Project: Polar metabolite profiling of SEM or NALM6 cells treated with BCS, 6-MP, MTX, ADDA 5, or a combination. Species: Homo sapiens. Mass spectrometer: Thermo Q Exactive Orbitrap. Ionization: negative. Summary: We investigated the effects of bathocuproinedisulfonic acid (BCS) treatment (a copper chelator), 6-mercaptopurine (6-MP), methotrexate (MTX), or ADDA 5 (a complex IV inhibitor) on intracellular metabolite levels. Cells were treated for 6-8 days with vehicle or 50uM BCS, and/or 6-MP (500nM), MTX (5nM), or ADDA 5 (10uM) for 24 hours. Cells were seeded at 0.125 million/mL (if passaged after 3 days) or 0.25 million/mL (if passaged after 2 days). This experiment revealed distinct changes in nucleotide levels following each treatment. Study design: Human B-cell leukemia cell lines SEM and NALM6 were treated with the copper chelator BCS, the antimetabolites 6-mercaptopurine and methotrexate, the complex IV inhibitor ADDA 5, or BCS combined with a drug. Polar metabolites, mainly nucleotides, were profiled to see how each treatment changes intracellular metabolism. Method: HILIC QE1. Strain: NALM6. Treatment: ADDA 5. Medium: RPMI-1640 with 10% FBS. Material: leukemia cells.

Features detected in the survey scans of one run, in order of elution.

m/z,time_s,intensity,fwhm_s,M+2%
116.983,463,8.0e5,8,-
193.036,463,7.8e5,11,-
202.055,463,7.6e5,10,-
185.987,463,7.4e5,21,-
302.052,463,7.4e5,6,-
361.023,463,7.3e5,3,-
357.069,463,7.2e5,3,-
287.042,463,6.9e5,6,-
438.095,463,6.8e5,3,-
308.069,463,6.7e5,3,-
382.068,463,6.7e5,3,-
201.041,463,6.6e5,21,-
451.091,463,6.6e5,3,-
201.018,463,6.5e5,10,-
381.049,463,6.4e5,3,-
309.047,463,6.4e5,3,-
275.041,463,6.4e5,3,-
201.802,463,6.4e5,8,-
350.976,463,6.3e5,3,-
380.065,463,6.3e5,3,-
325.042,463,6.2e5,3,-
321.047,463,6.2e5,3,-
248.974,463,5.9e5,3,-
237.062,463,5.8e5,3,-
124.988,463,5.5e5,21,-
184.025,463,5.5e5,13,-
139.051,463,5.5e5,16,-
260.993,463,5.3e5,3,-
139.015,463,5.2e5,16,-
160.025,463,5.2e5,21,-
280.973,463,5.0e5,3,-
303.037,463,5.0e5,3,-
273.074,463,4.9e5,3,-
274.058,463,4.8e5,3,-
325.998,463,4.7e5,3,-
332.076,463,4.7e5,3,-
153.020,463,4.7e5,21,-
244.023,463,4.6e5,3,-
318.097,463,4.6e5,6,-
367.070,463,4.6e5,3,-
407.085,463,4.5e5,3,-
159.030,463,4.3e5,21,-
229.036,463,4.2e5,6,-
469.101,463,4.1e5,3,-
293.052,463,4.1e5,3,-
178.975,463,4.0e5,6,-
349.023,463,4.0e5,4,-
263.022,463,3.9e5,4,-
105.019,464,6.3e6,37,-
89.025,464,2.3e6,26,-
117.020,464,2.2e6,32,-
171.007,464,1.0e6,16,-
133.041,464,7.6e5,13,-
165.049,464,7.0e5,8,-
198.004,464,4.4e5,18,-
343.043,466,4.5e6,3,5
320.063,466,2.3e6,6,-
255.993,466,2.3e6,3,-
351.038,466,1.9e6,3,34
346.057,466,1.8e6,3,-
88.041,466,1.6e6,10,-
75.009,466,1.4e6,24,-
206.031,466,1.1e6,11,-
130.051,466,1.1e6,16,-
212.003,466,9.7e5,8,-
266.060,466,9.6e5,6,-
419.065,466,9.5e5,3,-
169.062,466,9.3e5,15,-
334.077,466,9.1e5,3,-
402.015,466,8.7e5,3,-
271.058,466,8.3e5,3,-
465.070,466,7.9e5,6,-
249.026,466,7.7e5,3,-
436.082,466,7.6e5,3,-
83.025,466,7.5e5,21,-
378.037,466,6.4e5,3,-
293.177,466,6.1e5,3,-
377.054,466,5.9e5,3,-
350.042,466,5.7e5,3,-
137.007,466,5.6e5,13,-
306.052,466,5.6e5,3,-
367.033,466,5.4e5,6,-
279.054,466,5.2e5,3,-
431.077,466,4.9e5,3,-
228.009,466,4.9e5,3,-
193.008,466,4.9e5,19,-
576.033,466,4.9e5,3,-
336.021,466,4.8e5,3,-
294.084,466,4.7e5,3,-
217.030,466,4.5e5,16,-
453.071,466,4.5e5,3,-
272.090,466,4.4e5,3,-
92.048,466,4.1e5,16,-
245.031,471,4.4e6,9,-
331.073,471,3.4e6,5,-
435.079,471,3.2e6,5,-
335.063,471,2.0e6,5,-
123.999,471,2.0e6,21,-
106.996,471,1.9e6,21,-
123.009,471,1.7e6,13,-
261.062,471,1.7e6,5,-
703.997,471,1.6e6,6,-
137.036,471,1.4e6,21,-
184.992,471,1.3e6,13,-
203.020,471,1.2e6,18,-
259.985,471,1.2e6,5,-
333.028,471,1.2e6,5,-
149.036,471,1.2e6,13,-
409.045,471,1.1e6,5,-
152.989,471,9.9e5,21,-
122.025,471,9.7e5,24,-
266.089,471,9.6e5,5,-
170.010,471,8.1e5,21,-
168.043,471,7.8e5,15,-
167.005,471,7.7e5,16,-
292.068,471,7.6e5,5,-
181.992,471,7.6e5,21,-
409.100,471,7.3e5,5,-
698.081,471,7.1e5,6,-
505.003,471,7.0e5,5,-
168.984,471,7.0e5,21,-
166.015,471,6.5e5,21,-
339.996,471,6.3e5,5,-
138.002,471,5.9e5,19,-
461.013,471,5.8e5,5,-
381.049,471,5.7e5,5,-
183.013,471,5.7e5,18,-
137.025,471,5.5e5,19,-
259.046,471,5.4e5,5,-
397.044,471,5.2e5,5,-
259.978,471,5.2e5,5,-
291.084,471,5.0e5,4,-
200.998,471,4.9e5,23,-
307.031,471,4.9e5,4,-
382.081,471,4.9e5,4,-
124.017,471,4.7e5,11,-
139.004,471,4.3e5,11,-
122.991,471,4.3e5,11,-
166.055,471,4.1e5,16,-
121.030,471,4.0e5,18,-
323.043,471,4.0e5,5,-
392.038,471,4.0e5,6,-
321.028,472,4.5e5,5,-
305.033,472,3.9e5,6,-
257.982,472,6.4e6,5,-
101.025,472,4.3e6,6,-
662.104,472,3.3e6,8,3
540.055,472,2.5e6,8,2
166.999,472,2.4e6,10,-
190.036,472,2.4e6,40,-
80.965,472,1.4e6,26,-
88.988,472,1.3e6,31,-
138.986,472,1.2e6,18,-
136.041,472,1.1e6,19,-
142.015,472,9.1e5,24,-
85.004,472,8.4e5,31,-
109.041,472,8.0e5,24,-
110.025,472,7.9e5,19,-
110.991,472,7.4e5,19,-
281.471,472,6.8e5,12,-
76.970,472,6.7e5,10,-
162.041,472,6.3e5,19,-
351.495,472,6.1e5,5,-
72.993,472,6.0e5,10,-
121.041,472,5.9e5,19,-
377.074,472,5.8e5,5,-
130.999,472,5.6e5,10,-
144.031,472,5.3e5,18,-
168.007,472,5.3e5,10,-
172.025,472,5.1e5,21,-
283.265,472,4.4e5,14,-
202.036,472,4.2e5,11,-
123.015,472,4.1e5,11,-
251.078,472,4.1e5,5,-
118.015,472,4.0e5,21,-
349.059,475,2.1e6,3,-
337.042,475,2.1e6,3,-
317.033,475,1.8e6,3,-
564.953,475,1.3e6,3,-
361.023,475,9.4e5,3,-
278.999,475,8.8e5,3,-
345.028,475,7.2e5,8,-
355.052,475,5.6e5,3,-
348.063,475,5.4e5,3,-
445.044,475,5.0e5,3,-
316.036,475,4.9e5,3,-
95.980,475,4.8e5,8,-
295.886,475,4.4e5,3,-
217.047,477,4.4e6,13,-
119.035,477,4.0e6,14,-
563.950,479,4.8e6,4,-
374.042,479,4.6e6,4,-
393.049,479,2.5e6,4,-
363.038,479,2.3e6,4,-
255.233,479,1.1e6,6,-
258.986,479,8.2e5,4,-
347.043,479,8.0e5,4,-
369.057,479,7.7e5,10,-
449.075,479,7.5e5,4,-
231.062,479,6.9e5,4,-
565.944,479,6.7e5,4,-
393.080,479,6.6e5,6,27
387.039,479,6.6e5,4,-
320.965,479,6.4e5,4,-
389.034,479,5.9e5,6,-
271.005,479,5.6e5,6,-
390.050,479,5.5e5,4,-
456.025,479,5.2e5,6,-
392.053,479,5.1e5,6,-
116.035,479,4.9e5,23,-
436.082,479,4.8e5,4,-
429.049,479,4.8e5,4,-
275.014,479,4.6e5,4,-
303.967,479,4.5e5,6,-
229.987,479,4.2e5,4,-
559.972,479,4.2e5,4,-
231.051,479,4.1e5,4,-
349.042,482,1.2e6,4,-
347.026,482,4.3e5,5,-
382.064,482,4.1e5,8,-
111.009,484,6.2e6,31,-
85.030,484,3.3e6,6,-
83.014,484,1.7e6,24,-
72.993,484,8.3e5,5,-
306.986,485,6.1e6,3,-
175.086,485,4.8e6,6,-
209.031,485,4.7e6,19,-
178.032,485,4.0e6,14,-
175.000,485,4.0e6,5,-
175.049,485,3.7e6,6,-
385.063,485,3.6e6,8,-
253.003,485,2.9e6,3,-
375.003,485,2.9e6,3,-
393.049,485,2.6e6,3,-
303.466,485,2.2e6,3,-
353.994,485,2.1e6,3,-
365.037,485,2.1e6,7,-
406.009,485,2.1e6,3,-
331.073,485,1.9e6,3,-
322.022,485,1.6e6,3,2
393.014,485,1.6e6,4,-
229.977,485,1.5e6,3,-
234.992,485,1.4e6,4,-
335.017,485,1.3e6,4,-
127.051,485,1.2e6,6,-
117.008,485,1.2e6,6,-
379.053,485,1.1e6,7,-
261.062,485,1.1e6,3,-
389.014,485,1.1e6,3,-
266.089,485,1.1e6,3,-
210.983,485,1.0e6,10,-
138.986,485,9.4e5,6,-
277.057,485,8.9e5,3,-
570.998,485,8.9e5,10,-
339.058,485,8.9e5,4,-
456.025,485,8.4e5,4,-
321.047,485,8.3e5,10,-
170.010,485,8.3e5,8,-
564.952,485,7.9e5,4,-
226.997,485,7.9e5,3,-
217.036,485,7.9e5,6,-
343.042,485,7.8e5,3,-
437.021,485,7.8e5,4,-
383.986,485,7.0e5,4,-
231.062,485,7.0e5,3,-
259.978,485,6.7e5,4,-
334.077,485,6.6e5,4,-
323.063,485,6.6e5,3,-
302.053,485,6.4e5,5,-
387.039,485,6.3e5,4,-
276.988,485,6.1e5,4,-
100.041,485,6.1e5,8,-
347.043,485,6.0e5,4,-
235.046,485,5.8e5,4,-
392.065,485,5.7e5,4,-
472.056,485,5.6e5,5,-
233.031,485,5.6e5,3,-
449.075,485,5.6e5,4,-
559.972,485,5.5e5,4,-
361.023,485,5.5e5,4,-
355.052,485,5.3e5,5,-
320.965,485,5.3e5,4,-
304.464,485,5.2e5,5,-
125.011,485,5.2e5,6,-
86.001,485,5.0e5,8,-
317.033,485,5.0e5,4,-
341.073,485,5.0e5,11,-
390.038,485,5.0e5,4,-
308.982,485,5.0e5,4,-
263.041,485,4.9e5,5,-
375.015,485,4.8e5,4,-
114.028,485,4.6e5,5,-
303.037,485,4.6e5,5,-
567.030,485,4.5e5,5,-
260.993,485,4.5e5,6,-
88.041,485,4.5e5,6,-
350.049,485,4.4e5,4,-
86.025,485,4.3e5,8,-
365.995,485,4.3e5,4,-
275.041,485,4.2e5,4,-
447.059,485,4.1e5,5,-
341.975,485,4.1e5,5,-
345.028,485,4.1e5,3,-
277.944,485,4.0e5,5,-
571.055,485,3.9e5,5,-
375.038,490,6.2e6,3,-
306.986,490,6.0e6,3,9
257.982,490,3.8e6,5,20
253.003,490,3.4e6,3,-
375.003,490,2.3e6,3,-
353.993,490,2.3e6,3,1
157.015,490,1.9e6,10,-
234.992,490,1.9e6,4,-
211.002,490,1.9e6,14,-
406.009,490,1.9e6,4,-
365.037,490,1.8e6,3,-
331.073,490,1.6e6,6,-
245.031,490,1.5e6,4,-
563.950,490,1.4e6,4,-
393.014,490,1.4e6,3,-
229.977,490,1.3e6,4,-
389.014,490,9.8e5,6,-
570.999,490,9.7e5,6,-
363.039,490,9.6e5,5,-
339.058,490,9.0e5,4,-
231.062,490,8.9e5,4,-
226.996,490,8.7e5,4,-
409.100,490,8.0e5,10,-
233.031,490,7.6e5,4,-
265.057,490,7.0e5,6,-
343.043,490,6.7e5,5,-
261.062,490,6.4e5,4,-
337.042,490,6.1e5,4,-
309.916,490,5.0e5,5,-
437.021,490,5.0e5,5,-
301.043,490,4.8e5,5,-
390.049,490,4.2e5,5,-
357.028,490,4.1e5,4,-
237.481,490,4.1e5,5,-
409.044,490,4.1e5,5,-
123.999,492,1.5e6,10,-
122.025,492,9.1e5,8,-
167.989,492,8.0e5,8,-
91.728,492,7.4e5,6,-
372.032,492,6.4e5,5,-
124.988,492,6.3e5,16,-
283.265,492,5.0e5,5,-
303.968,492,4.8e5,6,-
346.056,492,4.7e5,5,-
128.036,493,5.6e6,32,-
129.031,493,4.6e5,14,-
322.981,493,4.1e5,4,-
117.019,495,1.0e6,5,-
169.014,495,5.8e5,10,-
146.018,495,5.8e5,6,-
261.073,496,2.4e6,8,1
349.042,496,2.3e6,3,20
327.048,496,1.5e6,8,-
161.010,496,1.5e6,6,-
159.030,496,1.4e6,6,-
337.042,496,9.0e5,4,-
347.026,496,7.7e5,4,-
372.032,496,4.4e5,4,-
303.466,500,1.6e6,4,-
214.985,500,5.4e5,26,-
432.062,500,5.1e5,14,-
533.062,500,4.1e5,5,-
291.008,500,4.1e5,4,-
144.007,501,1.7e6,8,-
154.999,506,6.6e6,16,-
213.982,506,6.3e6,18,-
113.025,506,4.1e6,10,-
85.030,506,3.0e6,14,-
190.036,506,2.7e6,14,-
117.020,506,1.9e6,16,-
71.014,506,1.7e6,14,-
344.061,506,1.6e6,5,-
119.035,506,1.6e6,13,-
244.059,506,1.5e6,5,-
409.100,506,1.5e6,5,-
130.015,506,1.2e6,16,-
197.003,506,1.2e6,18,-
189.004,506,1.1e6,11,-
369.057,506,9.0e5,5,-
85.005,506,8.2e5,34,-
391.089,506,7.9e5,5,-
133.014,506,7.4e5,16,-
172.025,506,6.8e5,16,-
389.035,506,6.3e5,5,-
98.025,506,6.2e5,21,-
142.015,506,6.1e5,16,-
139.004,506,6.0e5,14,-
337.090,506,5.6e5,18,-
295.068,506,5.4e5,5,-
198.004,506,5.3e5,6,-
259.046,506,5.2e5,5,-
461.076,506,5.1e5,5,-
322.079,506,4.8e5,5,-
144.002,506,4.8e5,10,-
259.978,506,4.6e5,5,-
